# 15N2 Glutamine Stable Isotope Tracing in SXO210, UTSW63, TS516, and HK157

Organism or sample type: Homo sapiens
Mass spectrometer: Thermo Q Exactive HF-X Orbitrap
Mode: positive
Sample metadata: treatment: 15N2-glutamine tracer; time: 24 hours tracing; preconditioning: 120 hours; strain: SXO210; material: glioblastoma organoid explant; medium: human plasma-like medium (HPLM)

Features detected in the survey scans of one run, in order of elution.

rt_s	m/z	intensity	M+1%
443	262.201	1.6e5	-
443	166.097	1.4e5	-
443	72.081	1.3e5	-
443	159.076	7.6e4	-
443	250.177	7.6e4	-
443	246.206	7.6e4	-
443	136.087	7.5e4	-
443	142.097	6.8e4	-
443	202.180	6.0e4	-
443	193.002	5.3e4	-
443	169.133	5.2e4	-
443	158.012	4.3e4	-
443	344.227	4.3e4	-
443	139.018	4.3e4	-
443	188.175	4.0e4	-
443	194.081	3.9e4	-
443	200.164	3.9e4	-
444	112.087	1.3e6	-
444	171.149	1.3e6	-
444	124.087	7.2e5	-
444	126.102	2.7e5	-
444	166.107	2.7e5	-
444	136.062	2.2e5	-
444	369.121	1.4e5	-
444	152.047	1.4e5	-
444	166.053	1.1e5	-
444	333.168	9.8e4	-
444	96.064	9.2e4	-
444	313.175	6.6e4	-
444	117.102	6.4e4	-
444	200.058	5.8e4	-
444	228.090	4.9e4	-
445	385.128	6.3e5	19
445	125.071	5.7e5	-
445	194.102	4.5e5	-
445	122.084	2.8e5	-
445	109.076	1.3e5	-
445	262.111	1.1e5	-
445	118.089	8.4e4	-
445	371.113	8.3e4	-
445	89.079	8.1e4	-
445	1030.503	6.6e4	-
445	95.024	6.4e4	-
445	122.086	5.7e4	-
445	210.133	5.7e4	-
445	421.172	5.6e4	-
445	175.090	5.3e4	-
445	310.201	5.2e4	-
445	193.133	4.6e4	-
445	313.113	3.9e4	-
445	214.180	3.5e4	-
445	182.190	3.4e4	-
445	83.075	3.3e4	-
445	170.118	3.2e4	-
446	198.089	1.4e5	-
446	176.091	1.0e5	-
446	113.034	9.8e4	-
446	96.922	8.9e4	-
446	88.022	8.1e4	-
446	405.198	8.1e4	-
446	786.163	7.7e4	-
446	174.087	7.6e4	-
446	123.079	7.2e4	-
446	186.034	6.6e4	-
446	172.133	6.3e4	-
446	386.125	6.1e4	-
446	121.065	5.0e4	-
446	122.092	4.6e4	-
446	224.063	3.9e4	-
446	365.206	3.8e4	-
446	452.321	3.3e4	-
447	171.113	1.0e6	-
447	252.144	4.5e5	9
447	164.092	2.2e5	-
447	156.077	5.7e4	-
447	109.101	4.7e4	-
447	110.060	4.6e4	-
447	82.945	3.7e4	-
448	247.140	1.8e5	-
448	116.107	8.0e4	-
448	308.090	6.3e4	-
448	175.107	5.9e4	-
448	188.092	5.1e4	-
448	760.585	4.7e4	-
450	346.331	1.5e5	-
450	209.041	1.3e5	-
450	113.107	5.4e4	-
450	513.944	3.7e4	-
451	338.883	1.5e5	-
451	80.948	1.3e5	-
451	104.016	1.2e5	-
451	118.110	6.3e4	-
451	179.064	5.4e4	-
452	132.048	1.3e6	-
452	132.104	1.1e6	-
452	311.133	1.5e5	-
456	221.084	5.6e5	-
456	176.040	5.3e5	-
458	192.014	5.5e5	-
458	300.467	4.5e5	-
458	223.063	2.7e5	-
459	87.079	3.7e5	-
460	262.128	1.3e6	-
460	136.048	1.0e6	-
460	264.143	6.3e5	-
460	446.119	5.7e5	-
460	77.806	4.3e5	-
461	247.057	8.9e5	-
461	115.050	6.5e5	-
461	77.863	3.2e5	-
462	343.164	1.2e6	-
462	131.660	5.3e5	-
462	132.495	5.2e5	-
462	132.286	4.7e5	-
462	72.056	4.4e5	-
462	100.339	2.8e5	-
463	102.055	4.8e5	-
464	210.054	7.7e5	-
464	74.060	6.5e5	-
464	131.060	6.3e5	-
464	371.100	6.1e5	-
464	463.145	5.4e5	-
464	300.470	3.7e5	-
464	99.055	3.0e5	-
466	91.052	1.2e6	-
467	132.090	1.2e6	-
467	248.112	4.9e5	-
467	123.055	3.5e5	-
468	80.328	1.8e5	-
469	169.985	1.3e6	-
469	349.117	1.1e6	-
469	441.996	3.3e5	-
469	348.930	2.4e5	-
470	405.207	1.2e6	-
470	250.051	8.2e5	-
470	440.059	6.1e5	-
470	336.087	4.9e5	-
471	715.062	1.0e6	-
471	127.025	9.1e5	-
471	711.068	8.6e5	-
471	523.046	6.3e5	-
471	773.075	5.7e5	-
471	398.032	5.6e5	-
471	420.014	5.3e5	-
471	111.026	4.6e5	-
471	235.041	4.5e5	-
471	127.021	3.8e5	-
471	119.090	3.3e5	-
472	251.036	1.3e6	-
472	143.048	1.2e6	-
472	167.048	1.0e6	-
472	106.095	6.6e5	-
472	717.060	5.4e5	-
472	709.070	5.2e5	-
472	91.054	2.8e5	-
472	310.113	2.1e5	-
472	495.926	2.0e5	-
474	163.978	1.0e6	-
474	274.092	5.8e5	-
475	185.959	1.1e6	-
475	290.134	8.4e5	-
475	381.079	7.0e5	-
475	429.088	5.4e5	-
475	137.046	4.3e5	-
475	201.933	4.0e5	-
475	105.799	3.8e5	-
475	316.982	3.7e5	-
475	106.375	3.4e5	-
475	369.121	1.7e5	-
476	317.173	1.4e6	-
476	104.071	9.5e5	-
476	149.104	9.4e5	-
476	151.075	4.6e5	-
476	339.085	3.9e5	-
476	194.117	3.4e5	-
476	385.152	2.2e5	-
476	128.070	1.9e5	-
476	105.111	1.7e5	-
477	228.195	3.3e5	-
477	88.061	2.2e5	-
477	300.467	2.2e5	-
478	169.058	4.1e5	-
478	85.028	4.1e5	-
478	107.092	3.3e5	-
478	247.166	3.1e5	-
478	170.055	2.4e5	-
478	106.046	2.3e5	-
479	80.049	4.6e5	-
479	83.061	2.7e5	-
479	80.948	2.6e5	-
479	102.068	1.2e5	-
479	372.101	1.1e5	-
480	103.065	1.4e6	-
480	445.119	1.3e6	-
480	360.149	7.2e5	-
480	103.052	5.8e5	-
480	101.071	3.5e5	-
480	97.028	2.1e5	-
480	311.134	1.7e5	-
480	153.042	1.3e5	-
480	431.085	1.0e5	-
481	149.037	9.6e5	-
481	464.142	3.7e5	-
481	209.008	3.4e5	-
481	130.052	2.7e5	-
481	186.123	1.9e5	-
481	151.116	1.6e5	-
481	172.152	1.3e5	-
481	77.850	1.1e5	-
483	149.105	1.0e6	-
483	131.044	6.0e5	-
483	193.034	5.8e5	-
483	149.082	3.6e5	-
483	346.331	2.4e5	-
483	147.110	1.7e5	-
483	458.346	1.5e5	-
483	131.035	1.5e5	-
484	227.047	1.7e5	-
484	100.112	1.3e5	-
485	310.201	9.2e4	-
486	112.087	1.4e6	4
486	76.039	1.1e6	-
486	226.971	2.5e5	-
486	430.088	1.6e5	-
486	131.056	1.1e5	-
486	129.066	8.8e4	-
486	190.050	8.2e4	-
487	87.044	1.3e6	-
487	184.063	7.5e5	-
487	105.068	5.7e5	-
487	126.103	2.4e5	-
487	262.201	2.2e5	-
487	210.133	2.0e5	-
487	105.042	1.7e5	-
487	664.115	1.4e5	-
487	130.159	1.3e5	-
487	109.076	1.2e5	-
487	213.094	6.9e4	-
487	100.342	5.8e4	-
488	152.049	8.9e5	-
488	125.071	4.0e5	-
488	87.055	2.3e5	-
488	101.060	1.5e5	-
488	193.035	1.4e5	-
488	177.024	1.1e5	-
488	203.113	9.6e4	-
488	414.320	9.2e4	-
488	157.097	8.5e4	-
489	166.097	1.9e5	-
489	118.067	1.5e5	-
489	130.086	1.5e5	-
489	125.107	9.9e4	-
491	221.084	3.2e5	-
491	100.076	1.6e5	-
491	155.043	1.1e5	-
491	76.041	9.2e4	-
491	207.017	8.4e4	-
491	122.073	5.8e4	-
492	210.997	3.9e5	-
492	154.017	1.3e5	-
492	97.040	1.1e5	-
492	400.886	8.6e4	-
492	200.058	7.6e4	-
492	206.066	6.3e4	-
492	546.400	5.7e4	-
492	72.044	5.5e4	-
492	382.877	5.3e4	-
492	388.127	5.1e4	-
493	119.058	4.7e5	-
493	92.071	1.4e5	-
493	72.056	1.1e5	-
493	102.034	4.5e4	-
494	166.107	2.8e5	-
494	101.034	2.0e5	-
494	131.118	1.4e5	-
494	329.148	1.4e5	-
494	383.217	1.2e5	-
494	120.003	1.2e5	-
494	164.091	1.1e5	-
494	212.038	9.2e4	-
494	279.047	9.0e4	-
494	144.927	8.7e4	-
494	166.086	7.9e4	-
494	160.901	6.7e4	-
494	155.081	5.2e4	-
494	82.053	5.0e4	-
495	212.100	1.9e5	-
495	100.050	1.3e5	-
495	90.093	8.8e4	-
495	214.115	8.4e4	-
495	492.240	7.2e4	-
495	112.050	5.0e4	-
496	347.094	9.3e4	-
496	170.096	5.9e4	-
497	171.149	1.1e6	-
497	263.073	3.2e5	-
497	254.018	1.5e5	-
497	195.123	7.4e4	-
499	88.039	3.8e5	-
499	238.044	3.7e5	-
499	260.027	1.6e5	-
499	198.052	1.1e5	-
499	276.000	8.7e4	-
499	195.003	8.5e4	-
499	448.116	4.5e4	-
500	194.102	5.5e5	-
500	184.026	3.8e5	-
500	176.091	2.3e5	-
500	370.051	1.3e5	-
500	150.014	1.2e5	-
500	212.152	1.2e5	-
500	128.953	1.0e5	-
501	184.079	6.9e5	-
501	184.119	6.8e5	-
501	184.067	4.9e5	-
501	72.081	4.8e5	-
501	559.156	4.6e5	-
501	136.062	2.5e5	-
501	666.130	2.5e5	-
501	426.046	2.1e5	-
501	402.143	1.9e5	-
501	263.049	1.6e5	-
501	90.107	1.2e5	-
501	140.011	1.1e5	-
501	637.133	1.1e5	-
501	212.103	1.1e5	-
501	122.107	1.0e5	-
501	172.116	9.9e4	-
501	115.095	5.9e4	-
502	340.027	7.9e5	-
502	222.029	6.8e5	-
502	125.000	6.3e5	-
502	284.032	1.6e5	-
502	531.135	1.4e5	-
502	366.024	1.3e5	-
502	122.071	9.6e4	-
502	491.156	9.6e4	-
502	389.120	8.7e4	-
502	418.004	5.6e4	-
503	86.096	9.2e5	-
503	113.071	8.9e5	9
503	181.028	6.5e5	-
503	367.139	6.3e5	-
503	98.984	3.0e5	-
503	395.161	2.8e5	-
503	185.070	2.8e5	-
503	187.126	2.3e5	-
503	104.992	6.9e4	-
503	177.087	6.4e4	-
504	198.085	5.8e5	-
504	313.143	2.1e5	-
504	202.180	9.1e4	-
504	227.124	7.0e4	-
504	322.077	6.6e4	-
505	184.069	1.1e6	-
505	179.048	6.8e5	-
505	513.138	2.9e5	-
505	291.064	2.5e5	-
505	162.022	2.4e5	-
505	535.120	1.7e5	-
505	168.069	1.5e5	-
505	114.055	1.1e5	-
505	300.006	9.5e4	-
505	177.100	8.2e4	-
505	239.148	7.1e4	-
505	158.154	7.1e4	-
505	74.097	6.8e4	-
507	214.058	5.9e5	-
507	233.059	3.4e5	-
507	184.080	2.4e5	-
507	165.051	1.7e5	-
507	184.084	1.5e5	-
507	96.044	1.3e5	-
507	279.093	1.3e5	-
507	104.016	1.2e5	-
507	213.160	1.1e5	-
507	206.991	1.1e5	-
507	184.733	1.0e5	-
507	615.174	9.4e4	-
507	300.470	8.6e4	-
507	360.149	7.8e4	-
507	183.418	7.6e4	-
507	199.039	6.9e4	-
508	148.027	1.1e6	-
508	146.980	8.1e5	-
508	331.069	5.6e5	-
508	308.081	5.2e5	-
508	347.043	3.2e5	-
508	148.072	3.1e5	-
508	148.068	3.0e5	-
508	100.021	2.8e5	-
508	519.178	2.7e5	-
508	390.010	2.3e5	-
508	77.022	2.0e5	-
508	204.995	1.9e5	-
508	659.136	1.2e5	-
508	194.085	1.2e5	-
508	297.082	1.2e5	-
509	352.054	7.1e5	-
509	103.052	5.2e5	-
